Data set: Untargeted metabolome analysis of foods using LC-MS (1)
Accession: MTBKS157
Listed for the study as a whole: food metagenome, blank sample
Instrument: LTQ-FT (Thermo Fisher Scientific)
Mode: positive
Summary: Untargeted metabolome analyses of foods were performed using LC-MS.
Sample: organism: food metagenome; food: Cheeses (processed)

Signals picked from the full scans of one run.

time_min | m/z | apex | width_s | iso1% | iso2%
37.19 | 235.131 | 1.2e6 | 15 | - | -
37.19 | 650.315 | 1.2e6 | 24 | - | -
37.19 | 769.329 | 8.4e5 | 19 | 32 | -
37.19 | 255.645 | 7.3e5 | 12 | - | -
37.19 | 385.168 | 6.1e5 | 16 | - | -
37.19 | 571.305 | 4.5e5 | 16 | - | -
37.19 | 985.483 | 4.2e5 | 23 | - | -
37.19 | 599.296 | 3.2e5 | 16 | - | -
37.19 | 959.450 | 2.1e5 | 22 | - | -
37.19 | 841.442 | 2.0e5 | 24 | - | -
37.19 | 748.633 | 1.9e5 | 27 | - | -
37.19 | 533.571 | 1.6e5 | 22 | - | -
37.19 | 856.085 | 1.3e5 | 20 | - | -
37.26 | 708.357 | 7.1e5 | 15 | 71 | -
37.26 | 1415.717 | 6.4e5 | 22 | - | -
37.26 | 705.335 | 1.2e5 | 31 | - | -
37.26 | 407.239 | 1.2e5 | 19 | - | -
37.32 | 685.834 | 1.2e6 | 14 | 71 | -
37.32 | 457.559 | 7.2e5 | 14 | 73 | -
37.32 | 587.341 | 2.6e5 | 18 | - | -
37.32 | 556.791 | 1.2e5 | 14 | - | -
37.38 | 766.446 | 1.2e6 | 23 | 48 | -
37.38 | 843.457 | 6.5e5 | 15 | - | -
37.38 | 932.433 | 3.2e5 | 27 | - | -
37.38 | 941.492 | 2.7e5 | 18 | - | -
37.38 | 562.071 | 1.9e5 | 43 | - | -
37.38 | 677.015 | 1.3e5 | 67 | - | -
37.38 | 560.035 | 1.3e5 | 19 | 80 | -
37.38 | 560.503 | 1.0e5 | 19 | - | -
37.38 | 559.975 | 1.0e5 | 19 | - | -
37.43 | 714.415 | 8.5e5 | 12 | 77 | -
37.43 | 948.440 | 4.4e5 | 15 | 91 | -
37.43 | 688.337 | 2.4e5 | 28 | - | -
37.43 | 427.759 | 2.0e5 | 15 | - | -
37.43 | 574.216 | 1.9e5 | 15 | - | -
37.43 | 747.087 | 1.9e5 | 75 | - | -
37.43 | 1206.634 | 1.5e5 | 20 | - | -
37.43 | 560.440 | 1.4e5 | 19 | - | -
37.43 | 561.477 | 5.2e4 | 19 | - | -
37.50 | 718.418 | 7.5e5 | 16 | 87 | -
37.50 | 665.324 | 6.1e5 | 24 | 31 | -
37.50 | 813.442 | 4.9e5 | 15 | 41 | -
37.50 | 764.354 | 4.8e5 | 27 | 54 | -
37.50 | 889.433 | 4.0e5 | 24 | 57 | -
37.50 | 476.614 | 3.9e5 | 16 | 83 | -
37.57 | 1015.547 | 1.2e6 | 17 | 59 | -
37.57 | 799.418 | 6.4e5 | 20 | 33 | -
37.57 | 415.545 | 3.3e5 | 13 | - | -
37.57 | 580.806 | 1.4e5 | 17 | - | -
37.64 | 1020.548 | 1.3e6 | 21 | 55 | -
37.64 | 628.355 | 8.9e5 | 12 | 116 | -
37.64 | 837.806 | 6.7e5 | 17 | - | -
37.64 | 591.812 | 5.8e5 | 17 | 66 | -
37.64 | 838.141 | 4.5e5 | 12 | - | -
37.64 | 352.187 | 4.2e5 | 17 | - | -
37.64 | 871.439 | 3.5e5 | 25 | - | -
37.64 | 912.558 | 2.5e5 | 12 | - | -
37.71 | 882.001 | 6.3e5 | 17 | - | -
37.71 | 503.086 | 6.2e5 | 17 | - | -
37.71 | 845.353 | 5.7e5 | 17 | 34 | -
37.71 | 585.794 | 5.1e5 | 12 | 98 | -
37.71 | 826.470 | 1.8e5 | 21 | - | -
37.71 | 785.445 | 1.5e5 | 21 | - | -
37.71 | 612.643 | 1.3e5 | 21 | - | -
37.71 | 394.710 | 8.0e4 | 25 | - | -
37.78 | 571.289 | 1.0e6 | 16 | 55 | -
37.78 | 787.420 | 5.6e5 | 16 | - | -
37.78 | 610.356 | 5.2e5 | 16 | - | -
37.78 | 640.296 | 5.2e5 | 21 | - | -
37.78 | 900.452 | 1.2e5 | 16 | - | -
37.78 | 516.224 | 7.7e4 | 40 | - | -
37.85 | 922.503 | 9.8e5 | 16 | 55 | -
37.85 | 901.502 | 9.7e5 | 16 | 52 | -
37.85 | 330.166 | 6.1e5 | 25 | 14 | -
37.85 | 663.351 | 4.4e5 | 16 | - | -
37.85 | 477.789 | 4.1e5 | 23 | - | -
37.85 | 693.716 | 3.3e5 | 12 | - | -
37.85 | 326.705 | 3.0e5 | 16 | - | -
37.85 | 793.907 | 2.9e5 | 16 | - | -
37.92 | 715.391 | 1.3e6 | 16 | - | -
37.92 | 777.930 | 1.9e5 | 12 | - | -
37.92 | 576.353 | 1.3e5 | 15 | - | -
37.99 | 748.387 | 1.3e6 | 19 | 77 | -
37.99 | 940.465 | 2.4e5 | 15 | - | -
37.99 | 815.911 | 2.3e5 | 12 | - | -
37.99 | 915.427 | 2.3e5 | 19 | 109 | -
37.99 | 631.306 | 2.1e5 | 11 | - | -
37.99 | 703.363 | 1.0e5 | 15 | - | -
37.99 | 520.709 | 9.4e4 | 40 | - | -
38.05 | 747.449 | 1.3e6 | 19 | - | -
38.05 | 896.463 | 1.0e6 | 15 | 52 | -
38.05 | 913.479 | 7.9e5 | 15 | 51 | -
38.05 | 457.243 | 7.3e5 | 19 | 58 | -
38.05 | 808.383 | 2.7e5 | 15 | - | -
38.05 | 408.200 | 2.7e5 | 19 | 76 | -
38.05 | 823.449 | 2.4e5 | 24 | - | -
38.05 | 658.759 | 1.9e5 | 15 | - | -
38.05 | 823.190 | 1.5e5 | 28 | - | -
38.05 | 849.423 | 1.1e5 | 24 | - | -
38.05 | 560.764 | 1.1e5 | 36 | - | -
